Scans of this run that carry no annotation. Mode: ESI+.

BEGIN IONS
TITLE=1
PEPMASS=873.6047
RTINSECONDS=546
99.077 2
117.090 3
175.133 3
273.184 2
302.207 2
389.253 3
447.294 3
505.333 3
563.378 3
679.461 2
737.499 2
738.494 2
795.544 2
870.118 2
870.625 2
871.128 13
871.632 19
873.605 100
END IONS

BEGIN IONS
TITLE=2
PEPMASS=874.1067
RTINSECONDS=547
117.089 2
157.121 1
175.132 2
233.175 2
244.164 1
447.294 1
505.335 2
563.377 4
679.464 2
737.503 2
853.582 1
863.118 2
870.625 3
871.128 24
871.629 20
872.132 13
872.603 11
874.107 100
END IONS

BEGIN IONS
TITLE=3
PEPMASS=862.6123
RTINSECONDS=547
99.078 43
115.075 41
117.089 100
175.131 94
186.125 53
215.145 69
233.173 81
244.167 85
273.186 63
302.209 42
331.227 33
389.251 45
447.297 37
505.337 33
563.382 41
679.458 42
737.498 38
795.543 37
END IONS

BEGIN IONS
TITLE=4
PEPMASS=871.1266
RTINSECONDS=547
115.076 8
117.090 21
175.134 10
233.175 9
389.252 10
447.296 19
505.334 17
563.377 15
564.384 8
621.417 19
679.461 21
680.458 10
737.501 15
795.552 9
853.579 18
868.653 22
869.151 9
871.130 100
END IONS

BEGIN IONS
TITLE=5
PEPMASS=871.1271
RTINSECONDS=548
99.079 9
117.089 24
175.133 13
233.173 11
273.188 8
389.251 19
447.295 18
505.338 14
563.375 18
621.414 16
679.459 17
680.468 10
737.505 19
738.508 9
795.547 14
868.654 14
869.149 12
871.126 100
END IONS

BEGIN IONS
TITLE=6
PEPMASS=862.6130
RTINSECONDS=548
99.079 32
101.094 47
117.090 100
175.132 80
186.124 54
215.144 52
233.174 52
244.165 76
273.186 57
302.206 49
331.226 30
389.256 29
447.291 38
505.335 30
563.377 39
621.417 39
679.460 32
737.501 28
END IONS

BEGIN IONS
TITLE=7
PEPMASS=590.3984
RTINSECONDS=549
117.088 3
157.103 4
175.131 7
215.145 3
244.167 3
247.827 3
273.189 3
310.310 5
313.205 3
389.249 3
447.291 3
563.368 3
587.425 3
587.449 3
587.547 65
588.395 3
588.553 28
590.401 100
END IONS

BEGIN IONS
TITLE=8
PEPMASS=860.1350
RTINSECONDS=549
87.042 35
99.079 44
115.074 39
117.090 100
175.132 61
215.145 50
233.174 41
244.165 72
273.187 49
302.208 42
447.292 51
505.336 52
563.378 48
621.418 53
679.463 48
737.503 33
795.544 33
858.583 54
END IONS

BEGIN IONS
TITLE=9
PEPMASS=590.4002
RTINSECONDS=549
81.031 3
101.096 3
117.091 5
175.132 4
186.124 9
215.144 8
247.830 7
267.174 4
286.862 4
310.311 3
389.249 3
563.377 3
587.422 3
587.550 60
588.397 4
588.556 31
588.880 3
590.402 100
END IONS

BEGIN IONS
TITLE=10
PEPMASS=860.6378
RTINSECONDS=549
99.079 34
117.090 100
175.133 62
186.124 33
215.146 54
233.174 38
244.166 71
273.188 67
302.207 44
389.251 34
447.293 50
505.337 49
563.380 38
621.420 60
679.461 54
737.501 44
858.577 68
859.077 56
END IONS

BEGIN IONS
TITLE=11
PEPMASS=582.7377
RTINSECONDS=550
81.029 51
115.075 28
117.090 96
175.131 47
186.123 48
215.147 49
244.164 37
247.829 43
267.176 42
273.188 100
302.212 31
313.195 30
351.226 41
380.244 38
409.267 43
447.294 55
505.334 39
563.375 37
END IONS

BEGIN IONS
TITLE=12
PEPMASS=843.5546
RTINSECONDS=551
87.042 13
99.079 3
117.090 4
175.133 3
200.123 5
229.141 4
233.174 4
417.240 3
475.293 3
820.558 5
821.062 5
821.550 3
839.627 5
840.901 5
841.080 35
841.239 4
841.583 46
843.557 100
END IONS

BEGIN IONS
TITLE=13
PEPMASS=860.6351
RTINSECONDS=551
99.080 52
101.095 47
117.090 88
175.132 85
215.144 49
233.174 46
244.166 57
273.188 60
302.209 52
389.253 43
447.293 43
505.334 53
563.377 55
621.419 52
679.462 46
795.544 42
858.581 100
859.085 97
END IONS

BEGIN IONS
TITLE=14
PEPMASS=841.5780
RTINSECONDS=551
81.030 7
87.043 70
101.093 8
117.090 21
157.124 7
203.127 13
341.187 7
791.521 8
792.037 9
820.549 18
821.058 25
821.554 10
837.562 7
838.607 31
839.100 18
839.531 9
839.615 19
841.577 100
END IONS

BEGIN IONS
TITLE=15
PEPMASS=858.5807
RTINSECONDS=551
101.095 31
115.075 29
117.090 62
157.121 27
175.132 48
215.146 34
233.175 43
244.164 37
273.187 55
302.205 29
447.291 32
505.338 29
563.376 32
621.418 38
679.462 38
737.500 31
856.601 28
858.581 100
END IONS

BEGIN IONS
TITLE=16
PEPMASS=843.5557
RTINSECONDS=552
87.043 21
101.097 3
115.074 3
117.090 4
175.130 3
200.124 3
203.131 3
229.143 5
287.183 4
527.408 3
820.558 7
821.050 3
821.564 4
841.082 42
841.227 5
841.583 46
841.907 4
843.559 100
END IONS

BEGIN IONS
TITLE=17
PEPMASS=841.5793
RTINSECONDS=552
81.028 18
87.043 99
99.080 9
115.075 11
117.091 18
203.126 22
233.174 10
258.162 11
359.208 9
475.282 12
820.560 21
821.058 24
821.545 13
837.597 11
838.600 18
839.108 18
839.603 21
841.583 100
END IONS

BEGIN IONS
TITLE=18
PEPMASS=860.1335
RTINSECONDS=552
99.079 39
101.095 41
117.090 98
175.132 65
186.124 36
215.145 38
233.174 35
244.166 55
273.188 47
302.208 45
447.293 47
505.335 55
563.376 54
621.420 43
679.460 49
737.503 43
795.544 36
858.580 100
END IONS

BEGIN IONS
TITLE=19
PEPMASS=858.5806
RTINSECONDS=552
99.079 26
101.095 23
115.074 26
117.090 56
175.133 55
233.174 24
273.189 30
302.208 23
389.251 25
447.292 41
505.332 31
563.378 31
621.420 43
679.455 40
737.502 29
795.545 23
856.603 24
858.582 100
END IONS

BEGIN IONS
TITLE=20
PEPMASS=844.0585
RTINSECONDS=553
81.030 5
87.042 18
117.091 5
145.085 3
200.121 4
203.126 4
287.179 5
417.244 4
533.329 4
649.410 3
820.549 4
821.052 8
821.553 8
841.079 34
841.245 3
841.585 36
842.085 22
844.060 100
END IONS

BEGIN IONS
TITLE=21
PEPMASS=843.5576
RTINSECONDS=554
81.030 2
87.043 15
115.074 2
117.089 3
258.163 4
261.172 4
365.140 3
527.403 3
820.553 10
821.050 5
839.582 3
840.576 2
840.644 3
840.889 2
841.080 26
841.237 4
841.580 37
843.560 100
END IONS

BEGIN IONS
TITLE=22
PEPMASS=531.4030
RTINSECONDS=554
101.069 10
121.061 7
147.078 10
149.094 18
153.089 13
164.083 14
165.089 74
166.097 17
265.107 67
266.113 14
430.385 100
431.380 58
432.395 7
513.397 9
514.409 7
528.411 20
529.393 7
531.398 53
END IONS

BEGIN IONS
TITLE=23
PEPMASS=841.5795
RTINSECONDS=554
87.043 86
99.078 13
157.122 12
203.127 23
226.116 8
707.458 9
791.527 13
820.557 32
821.060 27
821.565 20
823.537 9
837.544 9
837.614 10
838.612 28
839.097 33
839.600 27
839.922 8
841.578 100
END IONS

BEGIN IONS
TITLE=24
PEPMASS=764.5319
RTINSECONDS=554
87.045 6
99.080 10
117.092 7
157.120 7
175.131 7
186.122 9
233.175 7
389.260 5
438.292 7
467.312 11
496.331 7
737.499 8
761.838 5
762.197 5
762.531 29
762.879 30
763.010 16
764.527 100
END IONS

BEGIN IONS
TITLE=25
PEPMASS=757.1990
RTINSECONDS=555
99.077 54
115.071 54
117.091 100
175.133 80
233.173 71
267.175 59
331.211 58
380.245 58
389.250 60
409.268 76
438.287 66
447.300 71
467.308 66
496.328 55
621.415 62
679.464 64
737.496 70
754.510 61
END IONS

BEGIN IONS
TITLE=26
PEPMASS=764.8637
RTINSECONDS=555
81.028 8
87.043 8
99.079 8
101.070 15
101.095 8
175.128 10
206.137 14
305.871 10
447.295 7
621.408 8
737.502 7
761.557 10
762.198 9
762.532 35
762.878 22
763.016 31
763.211 22
764.861 100
END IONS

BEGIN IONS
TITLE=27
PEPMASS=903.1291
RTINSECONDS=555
99.078 3
101.066 2
117.088 4
175.130 5
331.206 2
332.227 2
447.297 3
621.419 2
677.445 3
737.505 2
795.546 3
899.669 7
900.148 24
900.648 30
901.096 3
901.150 8
901.620 19
903.128 100
END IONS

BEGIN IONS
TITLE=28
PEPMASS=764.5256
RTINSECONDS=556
81.030 5
87.040 7
99.079 13
101.068 8
117.089 7
157.123 10
233.174 6
244.166 5
305.868 5
409.274 5
438.289 6
525.359 6
561.371 5
737.501 6
762.522 41
762.873 18
763.008 22
764.529 100
END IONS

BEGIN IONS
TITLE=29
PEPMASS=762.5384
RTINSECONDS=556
87.044 54
99.079 91
101.069 87
101.094 48
117.090 86
157.119 100
175.132 66
233.176 76
291.218 44
305.875 60
363.919 49
389.252 50
438.799 43
447.286 52
679.456 65
737.505 75
760.032 45
760.535 79
END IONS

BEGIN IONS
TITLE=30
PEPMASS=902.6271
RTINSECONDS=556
99.079 2
117.091 4
118.094 2
233.173 2
447.291 3
563.378 2
587.543 2
621.425 3
737.503 3
853.586 2
891.639 2
898.675 2
899.138 2
899.635 7
899.675 8
900.146 25
900.648 27
902.625 100
END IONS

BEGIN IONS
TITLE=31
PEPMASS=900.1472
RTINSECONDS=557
81.029 14
117.090 26
137.105 12
175.132 20
215.145 12
233.172 23
371.235 12
447.291 23
505.334 16
563.378 11
621.412 12
679.457 15
737.504 17
795.543 12
853.587 11
897.667 26
898.168 20
900.150 100
END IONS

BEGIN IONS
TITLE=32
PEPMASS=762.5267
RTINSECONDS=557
87.042 31
99.079 38
101.070 49
101.094 30
117.089 59
206.140 31
215.143 23
233.171 25
389.249 26
438.290 37
447.293 47
467.314 29
525.339 25
621.427 27
679.454 28
737.502 23
760.039 51
760.542 100
END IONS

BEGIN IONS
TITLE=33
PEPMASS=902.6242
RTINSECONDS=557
99.079 2
117.091 3
175.132 4
244.163 1
447.300 2
505.333 4
563.382 2
621.416 3
622.414 1
679.464 3
737.502 2
853.582 1
892.120 2
899.142 3
899.639 4
900.148 21
900.649 22
902.625 100
END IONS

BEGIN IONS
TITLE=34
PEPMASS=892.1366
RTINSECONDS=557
99.080 39
101.094 22
117.089 100
175.133 63
186.124 20
215.145 22
233.175 46
244.164 30
273.187 59
302.207 45
331.230 33
389.249 25
447.294 25
505.333 41
563.377 27
679.450 21
737.504 37
889.661 44
END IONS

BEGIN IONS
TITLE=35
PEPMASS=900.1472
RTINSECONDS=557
81.030 9
87.043 8
99.079 9
117.089 29
175.133 14
302.208 9
389.252 12
447.292 8
505.339 17
563.384 14
564.377 9
621.416 11
679.466 13
737.503 12
795.547 18
853.583 10
897.665 11
900.147 100
END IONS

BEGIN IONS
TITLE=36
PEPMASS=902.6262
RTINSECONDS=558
87.042 1
115.073 1
117.089 2
175.134 2
233.172 2
302.207 2
389.249 1
505.335 2
563.379 2
621.413 2
679.458 2
737.510 2
795.544 2
899.139 2
899.647 4
900.147 22
900.648 26
902.624 100
END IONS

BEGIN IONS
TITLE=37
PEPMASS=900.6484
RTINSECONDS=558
99.078 10
115.073 12
117.090 21
175.131 19
389.246 10
447.296 23
505.333 14
563.375 21
621.420 15
679.456 21
737.500 23
795.550 22
796.549 14
897.661 20
898.184 11
898.664 17
899.145 11
900.648 100
END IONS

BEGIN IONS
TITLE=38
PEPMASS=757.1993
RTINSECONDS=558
87.043 52
99.079 67
117.089 83
157.120 50
175.133 100
233.175 65
267.180 48
273.188 58
409.270 58
438.290 61
447.287 54
496.332 78
505.337 60
563.374 56
621.419 69
679.456 62
737.504 66
755.568 47
END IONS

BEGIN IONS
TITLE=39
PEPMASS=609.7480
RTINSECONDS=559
81.031 3
99.078 5
101.096 3
117.088 8
157.105 4
175.128 4
186.122 3
215.142 6
233.168 5
267.177 5
273.180 5
410.271 3
447.292 5
505.337 5
563.372 4
606.473 4
608.089 4
609.747 100
END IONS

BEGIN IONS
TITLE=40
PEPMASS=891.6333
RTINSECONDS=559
101.095 35
115.074 35
117.089 100
157.121 32
175.132 88
186.124 48
215.146 47
233.174 53
244.166 63
273.188 67
302.208 42
331.228 36
447.297 36
563.379 38
679.461 36
737.501 33
888.107 44
889.661 45
END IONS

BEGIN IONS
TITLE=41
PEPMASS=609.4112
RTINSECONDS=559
99.079 3
115.074 3
117.091 7
175.133 4
215.147 7
247.834 7
248.164 3
267.179 6
273.188 5
305.874 3
306.210 3
380.247 4
387.228 3
438.287 3
447.286 4
496.333 4
505.333 4
609.414 100
END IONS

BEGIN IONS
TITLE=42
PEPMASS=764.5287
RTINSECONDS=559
87.043 5
99.079 11
101.070 8
117.087 9
206.137 7
233.175 9
267.178 6
409.262 7
438.287 5
447.295 9
467.308 8
505.338 5
621.418 5
737.499 7
762.527 33
762.879 19
763.015 23
764.527 100
END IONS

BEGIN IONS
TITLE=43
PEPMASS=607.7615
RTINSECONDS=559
115.076 43
117.086 39
157.102 53
175.131 43
186.122 70
244.168 70
247.828 100
267.176 38
286.857 40
319.189 43
320.190 47
331.232 43
380.243 49
447.289 57
505.339 52
604.465 65
605.426 54
605.473 41
END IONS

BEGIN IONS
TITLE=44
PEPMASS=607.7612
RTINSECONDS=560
99.079 59
117.089 73
175.131 54
186.122 82
215.144 91
233.173 42
247.830 59
248.161 95
267.181 51
305.871 55
389.251 100
447.293 74
505.336 68
563.370 53
564.375 48
583.390 42
602.758 43
605.473 44
END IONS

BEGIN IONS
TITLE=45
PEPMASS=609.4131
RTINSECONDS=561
81.029 5
99.080 4
101.095 2
117.090 5
175.133 3
186.124 3
215.145 5
244.166 3
267.175 4
305.876 2
325.220 2
389.249 4
438.290 2
438.790 3
447.290 4
505.332 4
563.375 3
609.414 100
END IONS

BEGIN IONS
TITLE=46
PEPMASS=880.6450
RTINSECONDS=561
87.043 34
99.079 28
101.094 26
108.085 28
115.074 42
117.090 100
137.106 21
157.120 19
159.140 15
166.128 11
175.133 65
195.144 12
204.152 23
233.176 58
262.196 29
291.216 48
320.237 12
349.261 14
END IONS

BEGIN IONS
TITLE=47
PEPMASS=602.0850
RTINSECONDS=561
81.029 53
99.079 31
117.090 100
175.131 39
186.122 53
215.144 37
233.175 36
247.830 58
267.177 34
380.247 42
389.251 39
409.268 38
438.289 33
443.350 37
447.293 57
467.304 46
599.432 39
600.430 35
END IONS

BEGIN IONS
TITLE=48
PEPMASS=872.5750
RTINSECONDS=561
81.029 2
87.043 20
99.079 3
117.089 5
145.087 2
203.129 4
235.158 2
533.326 2
710.648 2
711.680 2
820.549 3
849.576 6
850.082 7
850.580 3
869.602 3
870.103 29
870.605 28
872.578 100
END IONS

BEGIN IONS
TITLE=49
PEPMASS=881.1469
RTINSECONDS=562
87.042 39
99.080 35
101.094 32
108.085 43
115.074 52
117.090 100
137.107 22
157.121 36
159.136 23
166.127 13
175.132 97
195.149 14
204.154 29
233.175 66
262.194 40
291.216 51
320.240 14
349.257 17
END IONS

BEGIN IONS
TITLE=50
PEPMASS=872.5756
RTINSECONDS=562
87.042 14
101.095 3
117.090 3
200.120 5
203.127 4
207.124 2
229.144 2
258.165 4
417.242 3
475.288 2
591.373 2
849.565 8
850.076 6
850.582 3
869.132 3
870.099 31
870.603 33
872.578 100
END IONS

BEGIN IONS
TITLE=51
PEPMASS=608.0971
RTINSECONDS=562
99.079 80
117.090 86
175.134 52
186.122 66
215.148 51
233.173 41
247.829 91
267.179 92
273.169 47
286.856 49
325.211 49
380.247 49
389.257 70
438.297 65
447.298 78
505.333 100
563.381 68
602.418 47
END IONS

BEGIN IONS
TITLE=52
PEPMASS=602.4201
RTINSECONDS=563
81.029 52
99.080 52
117.090 95
186.123 75
215.145 67
244.167 56
247.829 100
267.175 57
273.185 68
302.205 61
389.248 54
409.266 43
438.289 63
447.294 68
467.305 55
505.336 64
563.374 39
599.421 49
END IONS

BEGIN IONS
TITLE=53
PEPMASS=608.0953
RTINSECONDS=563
81.030 58
99.079 46
115.073 47
117.089 89
175.133 49
186.123 78
244.167 55
247.826 59
267.177 100
273.183 52
325.219 38
380.746 58
389.248 91
409.264 47
429.279 37
447.295 83
505.332 77
563.374 58
END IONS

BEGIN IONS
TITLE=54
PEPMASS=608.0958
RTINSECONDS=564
81.030 37
117.091 55
157.119 36
175.133 56
186.125 40
215.145 45
244.162 59
247.826 43
267.174 65
305.875 42
380.244 48
389.247 65
447.297 100
467.308 43
505.333 55
563.379 59
564.379 34
605.383 38
END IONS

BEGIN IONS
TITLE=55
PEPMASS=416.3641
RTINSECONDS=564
81.065 2
85.107 2
97.100 3
111.089 2
122.069 2
125.129 3
138.066 3
149.094 3
150.066 11
151.075 42
152.079 4
163.072 3
177.092 2
191.108 13
192.104 2
219.142 3
414.292 2
416.366 100
END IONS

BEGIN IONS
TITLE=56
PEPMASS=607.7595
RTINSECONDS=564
87.043 50
117.090 78
175.131 69
186.124 91
215.144 61
247.829 67
267.174 61
302.212 45
325.211 49
331.212 62
380.245 55
389.256 48
409.267 56
438.287 90
447.298 100
467.316 48
496.326 45
505.331 54
END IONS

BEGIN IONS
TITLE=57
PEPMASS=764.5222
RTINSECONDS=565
87.042 4
99.079 8
101.068 4
101.095 4
117.090 7
186.124 4
305.872 5
344.905 4
447.287 8
496.330 4
525.351 4
563.379 5
583.393 5
679.461 5
737.509 7
762.535 20
762.875 25
764.528 100
END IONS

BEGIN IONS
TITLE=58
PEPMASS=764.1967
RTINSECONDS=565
101.068 12
117.090 10
157.120 5
175.131 9
233.176 4
291.217 4
325.221 4
389.253 5
409.266 4
467.311 4
525.352 5
563.373 4
621.417 7
679.459 6
737.508 8
760.893 5
762.533 17
764.194 100
END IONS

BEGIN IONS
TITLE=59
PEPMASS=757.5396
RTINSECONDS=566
87.043 65
99.079 90
101.094 62
117.090 97
175.132 91
233.175 61
305.874 68
389.249 59
409.265 63
438.287 100
447.293 79
467.311 83
496.330 89
505.334 80
525.352 73
621.412 59
679.464 58
737.499 93
END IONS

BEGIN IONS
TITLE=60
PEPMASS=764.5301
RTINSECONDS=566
99.079 5
101.070 7
117.091 9
157.119 4
175.132 4
305.873 5
363.914 5
447.295 4
467.308 4
496.330 4
554.379 5
563.375 5
621.427 4
679.458 3
737.507 6
762.539 19
762.879 14
764.526 100
END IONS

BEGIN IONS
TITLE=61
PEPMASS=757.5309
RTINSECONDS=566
81.029 56
99.079 55
101.094 62
117.091 100
157.120 53
175.131 59
233.174 46
302.213 48
389.251 53
409.266 50
438.289 61
447.293 86
467.307 78
496.333 86
505.337 47
525.344 52
554.380 66
563.380 60
END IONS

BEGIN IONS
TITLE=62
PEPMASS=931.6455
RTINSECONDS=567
99.078 3
101.071 7
175.134 5
233.176 5
305.870 3
389.245 3
503.324 3
621.410 3
737.520 4
795.552 3
844.562 4
903.125 3
927.670 5
928.150 6
928.643 6
929.174 13
929.665 16
931.646 100
END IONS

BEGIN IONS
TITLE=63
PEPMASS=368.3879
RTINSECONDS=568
88.075 4
116.106 3
125.130 1
128.107 1
153.038 1
158.153 1
234.185 1
241.190 1
242.249 2
271.702 1
287.208 1
326.199 1
334.246 1
359.801 1
365.138 1
365.827 2
366.138 40
368.388 100
END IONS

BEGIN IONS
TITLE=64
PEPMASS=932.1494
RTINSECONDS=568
117.088 5
186.121 2
389.258 3
447.293 4
621.428 3
622.432 2
679.464 6
737.503 5
853.586 3
928.160 5
928.665 4
928.717 4
929.167 21
929.670 25
930.096 3
930.179 12
930.638 28
932.148 100
END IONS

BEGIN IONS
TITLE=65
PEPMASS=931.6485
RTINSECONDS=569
87.042 2
117.090 5
175.130 2
186.121 2
244.164 2
447.298 3
563.376 3
621.425 3
679.466 5
737.503 2
795.538 2
853.587 3
927.688 2
928.157 2
928.661 5
929.164 13
929.667 19
931.647 100
END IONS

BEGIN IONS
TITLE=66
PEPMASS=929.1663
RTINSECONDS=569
87.042 13
99.082 10
117.089 20
175.132 24
233.176 17
331.219 17
389.254 23
447.300 12
505.334 25
563.380 13
621.413 19
679.462 26
737.492 16
853.585 11
854.600 11
926.693 22
927.197 11
929.171 100
END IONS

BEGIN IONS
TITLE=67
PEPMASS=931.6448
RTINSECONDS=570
117.089 4
389.248 2
447.289 2
505.331 2
563.373 3
621.416 2
622.421 2
679.462 2
737.502 2
795.546 2
853.588 2
911.621 2
927.708 2
928.160 3
928.655 4
929.168 20
929.673 22
931.645 100
END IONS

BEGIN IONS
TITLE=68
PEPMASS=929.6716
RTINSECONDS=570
117.088 25
175.132 8
273.190 8
371.233 8
447.290 14
505.341 21
563.379 16
621.416 26
622.416 11
679.464 17
737.507 19
795.546 12
853.586 12
926.702 11
927.630 9
927.689 10
928.160 26
929.666 100
END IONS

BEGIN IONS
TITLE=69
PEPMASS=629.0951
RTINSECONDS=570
81.028 5
117.088 7
186.123 11
233.175 6
247.832 8
291.216 3
306.210 4
317.169 4
380.245 4
389.257 4
438.284 4
447.291 6
505.335 5
621.421 5
625.497 9
627.406 4
627.456 6
629.094 100
END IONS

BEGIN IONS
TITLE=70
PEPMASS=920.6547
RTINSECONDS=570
99.080 35
101.095 44
115.073 30
117.090 78
175.134 62
233.174 48
244.164 47
273.188 49
302.208 42
331.224 40
505.335 50
621.414 42
679.457 39
737.495 33
789.991 33
916.623 100
917.118 75
917.626 51
END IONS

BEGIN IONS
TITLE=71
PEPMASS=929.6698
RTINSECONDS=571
115.073 11
117.089 15
175.132 19
389.254 14
447.293 21
505.333 21
563.375 26
621.416 15
679.463 23
680.462 13
737.505 24
795.544 25
796.546 15
853.591 13
911.624 11
926.685 13
928.151 16
929.668 100
END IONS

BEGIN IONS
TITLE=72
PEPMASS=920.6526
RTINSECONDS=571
99.078 32
117.089 100
157.123 31
175.133 91
186.125 37
215.145 44
233.174 46
244.166 56
273.186 39
302.207 53
505.336 44
563.373 33
621.422 33
679.460 43
795.543 36
916.618 92
917.124 99
917.629 75
END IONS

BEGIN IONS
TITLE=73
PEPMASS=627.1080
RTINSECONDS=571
81.030 26
117.089 47
157.121 25
186.122 34
215.146 26
244.166 19
247.829 29
267.177 31
302.208 39
325.216 32
371.240 21
389.252 34
438.796 19
447.290 29
563.378 28
621.412 52
622.420 19
625.497 100
END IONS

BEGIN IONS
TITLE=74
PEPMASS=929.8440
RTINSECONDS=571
87.060 5
99.098 5
117.112 10
157.151 7
175.165 13
447.376 6
505.435 9
563.481 17
621.535 14
622.547 6
679.586 9
737.642 14
795.696 13
853.746 8
926.865 10
927.361 9
927.867 7
929.845 100
END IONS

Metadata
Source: Homo sapiens
Acquired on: maXis
Preparation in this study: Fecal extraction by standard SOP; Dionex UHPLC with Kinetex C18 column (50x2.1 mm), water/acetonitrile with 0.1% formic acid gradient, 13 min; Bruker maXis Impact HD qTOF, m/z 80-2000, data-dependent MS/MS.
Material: feces
Data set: Danone fermentation study
Keywords: fecal, fermentation, fermented foods
Repository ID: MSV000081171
